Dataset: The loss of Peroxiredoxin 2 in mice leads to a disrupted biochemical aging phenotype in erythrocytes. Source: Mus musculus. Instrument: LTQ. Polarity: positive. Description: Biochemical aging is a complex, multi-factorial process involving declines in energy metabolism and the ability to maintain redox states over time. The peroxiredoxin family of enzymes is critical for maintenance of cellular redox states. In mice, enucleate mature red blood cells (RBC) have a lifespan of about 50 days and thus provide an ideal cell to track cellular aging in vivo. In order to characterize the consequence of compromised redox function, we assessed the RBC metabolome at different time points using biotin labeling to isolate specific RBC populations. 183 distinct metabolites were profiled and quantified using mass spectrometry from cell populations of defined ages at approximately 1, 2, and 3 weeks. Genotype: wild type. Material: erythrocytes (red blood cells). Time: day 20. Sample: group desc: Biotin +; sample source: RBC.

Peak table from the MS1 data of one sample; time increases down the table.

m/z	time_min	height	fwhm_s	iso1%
286.1	4.60	1.8e4	16	-
326.3	4.60	1.4e4	7	-
456.1	4.60	1.2e4	2	-
466.1	4.60	9.6e3	3	-
464.2	4.60	9.2e3	2	-
536.2	4.60	7.8e3	2	-
468.1	4.60	7.7e3	4	-
458.1	4.60	7.5e3	3	-
758.3	4.60	7.1e3	3	-
469.0	4.60	6.6e3	2	-
576.4	4.60	6.1e3	3	-
459.5	4.60	6.1e3	5	-
584.1	4.60	2.5e4	2	-
284.2	4.60	2.3e4	12	-
580.2	4.60	1.1e4	3	32
306.1	4.60	8.5e3	20	-
341.2	4.60	8.1e3	3	-
414.0	4.60	6.8e3	6	-
312.2	4.61	2.0e4	5	-
412.6	4.61	1.4e4	5	-
594.8	4.62	1.9e4	2	-
582.0	4.62	8.8e3	3	-
315.2	4.62	6.3e4	2	-
337.2	4.62	5.2e4	2	-
270.2	4.62	3.2e4	3	-
338.2	4.62	3.1e4	2	-
431.2	4.62	2.8e4	2	-
605.9	4.62	2.4e4	2	-
410.1	4.62	2.2e4	15	-
317.2	4.62	2.2e4	3	-
300.1	4.62	1.9e4	15	-
607.4	4.62	1.6e4	3	-
453.4	4.62	1.6e4	3	-
353.3	4.62	1.4e4	2	-
340.4	4.62	1.3e4	5	-
416.2	4.62	1.2e4	3	-
645.0	4.62	1.1e4	2	-
593.2	4.62	1.0e4	4	-
345.1	4.62	1.0e4	3	-
433.2	4.62	9.3e3	5	-
422.1	4.62	7.8e3	4	-
592.2	4.62	7.4e3	2	-
361.2	4.62	7.1e3	12	-
269.2	4.63	6.1e4	2	-
313.1	4.63	3.0e4	3	-
410.5	4.63	3.0e4	6	-
335.1	4.63	2.8e4	3	-
398.1	4.63	1.1e4	4	-
602.6	4.63	9.8e3	1	-
644.2	4.63	9.3e3	5	-
642.9	4.63	8.2e3	3	-
376.2	4.63	8.1e3	4	-
444.5	4.63	6.7e3	3	-
414.3	4.63	6.2e3	5	-
261.2	4.64	2.5e4	4	-
445.3	4.64	1.6e4	3	41
404.1	4.64	1.6e4	2	-
302.1	4.64	1.6e4	9	-
613.5	4.64	1.4e4	3	-
403.3	4.64	1.2e4	7	-
604.1	4.64	1.0e4	3	-
606.5	4.64	1.0e4	2	-
612.2	4.64	6.9e3	6	-
357.2	4.64	1.5e4	4	-
623.7	4.64	1.3e4	3	-
632.7	4.64	1.0e4	3	-
631.6	4.64	8.3e3	3	-
635.6	4.64	7.9e3	4	-
620.5	4.64	7.2e3	3	-
588.5	4.64	6.6e3	2	-
347.2	4.65	1.0e4	5	-
458.6	4.65	8.4e3	3	-
363.5	4.65	7.2e3	2	-
692.1	4.65	6.2e3	3	-
639.1	4.66	2.8e4	2	-
635.1	4.66	1.3e4	3	50
630.4	4.66	1.0e4	2	-
148.3	4.67	2.9e4	63	-
650.0	4.67	2.7e4	2	29
651.7	4.67	2.2e4	2	-
645.9	4.67	1.5e4	1	-
116.2	4.67	1.3e4	38	-
637.2	4.67	1.2e4	2	-
626.2	4.67	8.3e3	2	-
520.0	4.67	7.8e3	2	-
434.1	4.67	7.4e3	8	-
538.1	4.67	6.5e3	4	-
222.3	4.67	2.9e4	7	-
412.0	4.67	2.3e4	4	-
663.4	4.67	1.1e4	3	56
648.3	4.67	1.0e4	3	-
641.2	4.67	8.9e3	3	-
668.1	4.67	6.9e3	7	-
245.1	4.68	5.6e4	2	-
241.1	4.68	4.6e4	3	-
661.1	4.68	3.3e4	2	37
282.0	4.68	3.2e4	2	-
656.8	4.68	1.7e4	1	-
657.7	4.68	1.4e4	3	-
413.4	4.68	1.3e4	9	-
